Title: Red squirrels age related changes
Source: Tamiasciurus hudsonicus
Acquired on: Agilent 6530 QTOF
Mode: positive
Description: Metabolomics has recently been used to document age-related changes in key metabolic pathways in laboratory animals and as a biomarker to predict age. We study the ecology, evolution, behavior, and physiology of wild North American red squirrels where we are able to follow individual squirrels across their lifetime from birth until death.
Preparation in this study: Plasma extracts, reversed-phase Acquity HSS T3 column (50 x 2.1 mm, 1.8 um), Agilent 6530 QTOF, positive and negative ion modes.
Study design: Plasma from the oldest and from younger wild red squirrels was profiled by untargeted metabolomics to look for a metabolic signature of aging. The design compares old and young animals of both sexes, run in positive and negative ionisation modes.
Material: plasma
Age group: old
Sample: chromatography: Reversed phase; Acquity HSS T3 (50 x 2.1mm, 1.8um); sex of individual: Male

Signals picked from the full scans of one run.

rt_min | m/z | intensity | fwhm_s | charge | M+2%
27.83 | 803.692 | 3.3e3 | 9 | - | -
27.84 | 167.011 | 7.3e3 | 53 | - | -
27.88 | 856.744 | 6.3e3 | 22 | - | -
27.89 | 882.760 | 9.7e3 | 53 | - | -
27.89 | 683.537 | 6.3e3 | 8 | 1 | 21
27.89 | 657.545 | 5.4e3 | 8 | 1 | 19
27.89 | 949.753 | 3.6e3 | 46 | - | -
27.90 | 907.770 | 1.1e4 | 53 | 1 | 37
27.90 | 954.766 | 4.6e3 | 22 | - | -
27.91 | 883.764 | 4.8e3 | 53 | 1 | -
27.91 | 929.766 | 4.5e3 | 53 | - | -
27.92 | 905.760 | 1.3e4 | 53 | - | -
27.92 | 855.742 | 1.0e4 | 21 | - | -
27.92 | 879.746 | 6.9e3 | 25 | - | -
27.92 | 904.763 | 5.8e3 | 53 | - | -
27.94 | 886.685 | 3.3e3 | 12 | - | -
27.95 | 953.760 | 7.1e3 | 23 | - | -
27.96 | 895.737 | 9.5e3 | 26 | - | -
27.96 | 906.763 | 8.5e3 | 53 | - | -
27.96 | 427.830 | 5.1e3 | 5 | - | -
28.01 | 138.976 | 3.7e3 | 25 | - | -
28.02 | 901.990 | 5.2e3 | 25 | - | -
28.03 | 875.957 | 8.2e3 | 25 | - | -
28.03 | 169.996 | 6.0e3 | 25 | - | -
28.03 | 876.977 | 5.1e3 | 23 | - | -
28.04 | 930.029 | 4.6e3 | 5 | - | -
28.04 | 950.018 | 3.2e3 | 25 | - | -
28.05 | 141.964 | 1.5e4 | 25 | - | -
28.05 | 915.967 | 8.0e3 | 13 | - | -
28.05 | 909.019 | 7.0e3 | 25 | - | -
28.05 | 619.680 | 6.5e3 | 7 | 1 | 13
28.05 | 956.040 | 4.9e3 | 24 | 1 | -
28.06 | 884.006 | 5.2e3 | 25 | 1 | -
28.06 | 903.025 | 3.6e3 | 5 | - | -
28.06 | 99.965 | 1.3e4 | 25 | - | -
28.06 | 919.998 | 7.3e3 | 25 | - | -
28.06 | 916.982 | 5.1e3 | 7 | - | -
28.06 | 155.011 | 3.3e3 | 25 | - | -
28.11 | 883.003 | 9.0e3 | 25 | - | -
28.11 | 143.037 | 4.7e3 | 25 | - | -
28.11 | 899.017 | 3.4e3 | 25 | - | -
28.12 | 916.996 | 4.3e3 | 5 | 1 | -
28.13 | 954.028 | 7.4e3 | 25 | - | -
28.14 | 891.959 | 1.0e4 | 24 | 1 | -
28.14 | 393.375 | 3.6e3 | 23 | - | -
28.15 | 671.745 | 1.8e4 | 25 | - | -
28.16 | 881.998 | 1.5e4 | 25 | - | -
28.16 | 893.979 | 3.9e3 | 22 | 1 | -
28.16 | 673.756 | 3.8e3 | 24 | 1 | -
28.17 | 670.770 | 3.8e3 | 9 | - | -
28.17 | 697.768 | 8.9e3 | 25 | - | -
28.17 | 369.422 | 8.0e3 | 25 | - | -
28.17 | 923.260 | 3.3e3 | 22 | - | -
28.19 | 186.998 | 1.4e4 | 25 | - | -
28.19 | 133.931 | 4.5e3 | 79 | - | -
28.20 | 695.750 | 9.6e3 | 25 | 1 | -
28.21 | 922.265 | 9.6e3 | 25 | - | -
28.21 | 669.721 | 3.3e3 | 14 | - | -
28.21 | 925.036 | 3.2e3 | 25 | - | -
28.22 | 142.995 | 4.9e3 | 25 | - | -
28.22 | 624.783 | 3.2e3 | 8 | 1 | -
28.22 | 646.771 | 7.0e3 | 8 | 1 | -
28.22 | 955.033 | 5.1e3 | 25 | - | -
28.25 | 880.987 | 7.8e3 | 25 | - | -
28.25 | 176.966 | 5.8e3 | 25 | - | -
28.25 | 698.773 | 4.8e3 | 27 | - | -
28.26 | 687.742 | 4.0e3 | 20 | - | -
28.27 | 74.088 | 3.9e3 | 25 | - | -
28.27 | 672.749 | 9.5e3 | 26 | - | -
28.28 | 857.976 | 4.4e3 | 25 | - | -
28.30 | 633.664 | 1.1e4 | 8 | 1 | 11
28.30 | 921.001 | 5.1e3 | 25 | - | -
28.32 | 855.976 | 1.5e4 | 27 | - | -
28.32 | 141.000 | 1.2e4 | 25 | - | -
28.32 | 174.970 | 7.9e3 | 25 | - | -
28.32 | 167.079 | 3.4e3 | 24 | - | -
28.33 | 886.930 | 6.8e3 | 25 | - | -
28.34 | 933.984 | 1.5e4 | 9 | 1 | -
28.34 | 879.988 | 1.1e4 | 26 | - | -
28.34 | 167.022 | 6.9e3 | 25 | - | -
28.35 | 910.023 | 4.1e3 | 25 | - | -
28.35 | 305.068 | 3.3e3 | 12 | - | -
28.36 | 903.996 | 1.4e4 | 25 | - | -
28.36 | 690.814 | 1.2e4 | 8 | 1 | 18
28.36 | 885.921 | 1.0e4 | 26 | - | -
28.36 | 930.024 | 6.3e3 | 24 | - | -
28.37 | 907.014 | 1.3e4 | 25 | 1 | -
28.37 | 668.823 | 6.2e3 | 7 | 1 | -
28.37 | 110.008 | 3.4e3 | 56 | - | -
28.38 | 856.977 | 1.0e4 | 25 | - | -
28.38 | 905.007 | 9.2e3 | 26 | - | -
28.38 | 936.999 | 6.3e3 | 8 | 1 | -
28.38 | 931.037 | 4.7e3 | 24 | - | -
28.38 | 701.732 | 3.3e3 | 11 | - | -
28.39 | 646.712 | 1.3e4 | 4 | - | -
28.39 | 769.828 | 3.5e3 | 8 | - | -
28.42 | 695.579 | 5.2e3 | 32 | - | -
28.42 | 954.766 | 4.5e3 | 32 | - | -
28.42 | 769.627 | 3.4e3 | 16 | - | -
28.42 | 935.736 | 1.3e4 | 8 | 1 | -
28.42 | 882.760 | 6.4e3 | 32 | - | -
28.42 | 920.745 | 5.6e3 | 32 | - | -
28.42 | 891.716 | 5.2e3 | 20 | - | -
28.42 | 902.776 | 3.6e3 | 10 | - | -
28.43 | 174.957 | 8.1e3 | 32 | - | -
28.43 | 159.983 | 6.2e3 | 32 | - | -
28.44 | 885.679 | 9.8e3 | 30 | - | -
28.46 | 767.619 | 2.1e4 | 15 | 1 | -
28.46 | 145.955 | 1.5e4 | 32 | 1 | -
28.46 | 138.972 | 3.6e3 | 32 | - | -
28.47 | 847.590 | 5.8e3 | 8 | 1 | -
28.48 | 141.959 | 1.5e4 | 32 | - | -
28.48 | 140.995 | 1.1e4 | 32 | - | -
28.48 | 862.666 | 5.6e3 | 17 | - | -
28.48 | 673.611 | 4.0e3 | 5 | - | -
28.49 | 186.982 | 1.4e4 | 32 | - | -
28.50 | 618.620 | 9.5e3 | 8 | 1 | -
28.51 | 636.631 | 1.7e4 | 8 | 1 | 17
28.52 | 861.662 | 8.9e3 | 18 | - | -
28.53 | 908.766 | 6.7e3 | 32 | - | -
28.53 | 101.965 | 5.7e3 | 32 | - | -
28.54 | 155.003 | 3.4e3 | 32 | - | -
28.57 | 167.069 | 3.4e3 | 32 | - | -
28.58 | 697.591 | 7.1e3 | 32 | - | -
28.59 | 909.768 | 4.4e3 | 24 | 1 | -
28.59 | 305.012 | 3.3e3 | 4 | - | -
28.63 | 930.775 | 4.8e3 | 33 | - | -
28.64 | 142.990 | 5.3e3 | 32 | - | -
28.65 | 903.746 | 1.8e4 | 32 | - | -
28.66 | 929.772 | 6.7e3 | 31 | - | -
28.66 | 143.032 | 4.8e3 | 32 | - | -
28.67 | 99.969 | 1.3e4 | 32 | - | -
28.67 | 369.353 | 6.9e3 | 32 | - | -
28.67 | 904.751 | 1.1e4 | 33 | - | -
28.67 | 919.740 | 7.0e3 | 32 | - | -
28.69 | 901.756 | 4.2e3 | 20 | - | -
28.71 | 880.747 | 8.7e3 | 32 | - | -
28.71 | 305.014 | 3.3e3 | 5 | - | -
28.72 | 698.595 | 3.7e3 | 32 | - | -
28.73 | 879.747 | 1.4e4 | 32 | - | -
28.73 | 684.625 | 3.6e3 | 6 | 1 | -
28.74 | 855.744 | 2.0e4 | 32 | - | -
28.74 | 659.529 | 5.3e3 | 10 | 1 | -
28.74 | 133.930 | 4.6e3 | 32 | - | -
28.75 | 167.011 | 6.9e3 | 32 | - | -
28.76 | 173.962 | 6.8e3 | 32 | - | -
28.77 | 925.766 | 5.1e3 | 31 | - | -
28.77 | 182.972 | 5.7e3 | 32 | - | -
28.78 | 74.097 | 4.4e3 | 32 | - | -
28.82 | 856.745 | 1.2e4 | 32 | 1 | -
28.84 | 673.585 | 5.1e3 | 25 | 1 | -
28.84 | 933.741 | 4.7e3 | 13 | 1 | -
28.84 | 926.788 | 3.9e3 | 30 | 1 | -
28.85 | 393.299 | 3.7e3 | 23 | 1 | -
28.85 | 902.784 | 3.5e3 | 22 | - | -
28.87 | 176.953 | 5.3e3 | 32 | - | -
28.87 | 901.765 | 4.6e3 | 10 | - | -
28.87 | 928.828 | 4.1e3 | 32 | - | -
28.90 | 875.717 | 8.4e3 | 15 | 1 | -
28.91 | 893.750 | 5.6e3 | 29 | - | -
28.91 | 909.769 | 3.3e3 | 4 | - | -
28.92 | 821.665 | 4.7e3 | 6 | - | -
28.92 | 829.712 | 4.1e3 | 6 | 1 | -
28.94 | 671.743 | 1.6e4 | 34 | - | -
28.94 | 930.047 | 6.0e3 | 36 | 1 | -
28.94 | 885.933 | 4.1e3 | 9 | - | -
28.95 | 855.977 | 1.8e4 | 34 | 1 | 25
28.95 | 767.821 | 9.0e3 | 13 | 1 | 18
28.95 | 880.989 | 7.7e3 | 34 | - | -
28.95 | 173.974 | 6.5e3 | 34 | - | -
28.95 | 784.857 | 3.2e3 | 18 | - | -
28.96 | 903.997 | 1.5e4 | 24 | 1 | -
28.96 | 697.768 | 5.5e3 | 35 | - | -
28.96 | 909.022 | 4.7e3 | 34 | - | -
28.96 | 921.005 | 3.7e3 | 34 | - | -
28.97 | 695.755 | 3.2e3 | 34 | - | -
28.97 | 145.960 | 1.4e4 | 34 | - | -
28.97 | 186.998 | 1.3e4 | 34 | - | -
28.97 | 159.992 | 5.4e3 | 34 | - | -
28.98 | 783.855 | 5.5e3 | 19 | - | -
28.98 | 142.995 | 5.1e3 | 34 | - | -
29.00 | 934.007 | 4.1e3 | 14 | 1 | -
29.00 | 954.030 | 4.0e3 | 21 | - | -
29.02 | 891.960 | 3.4e3 | 34 | - | -
29.03 | 884.010 | 4.7e3 | 35 | - | -
29.03 | 933.999 | 4.0e3 | 6 | - | -
29.07 | 881.998 | 7.9e3 | 34 | - | -
29.07 | 182.987 | 5.4e3 | 15 | - | -
29.07 | 143.037 | 4.8e3 | 18 | - | -
29.07 | 393.375 | 3.6e3 | 34 | - | -
29.09 | 369.422 | 6.1e3 | 34 | - | -
29.09 | 883.002 | 4.6e3 | 34 | - | -
29.10 | 141.000 | 1.1e4 | 34 | - | -
29.10 | 822.890 | 5.3e3 | 30 | - | -
29.12 | 885.015 | 3.2e3 | 34 | - | -
29.12 | 871.969 | 3.2e3 | 18 | - | -
29.14 | 821.886 | 9.3e3 | 29 | - | -
29.14 | 305.068 | 3.4e3 | 20 | - | -
29.15 | 932.001 | 7.5e3 | 6 | 1 | -
29.18 | 672.751 | 7.7e3 | 31 | - | -
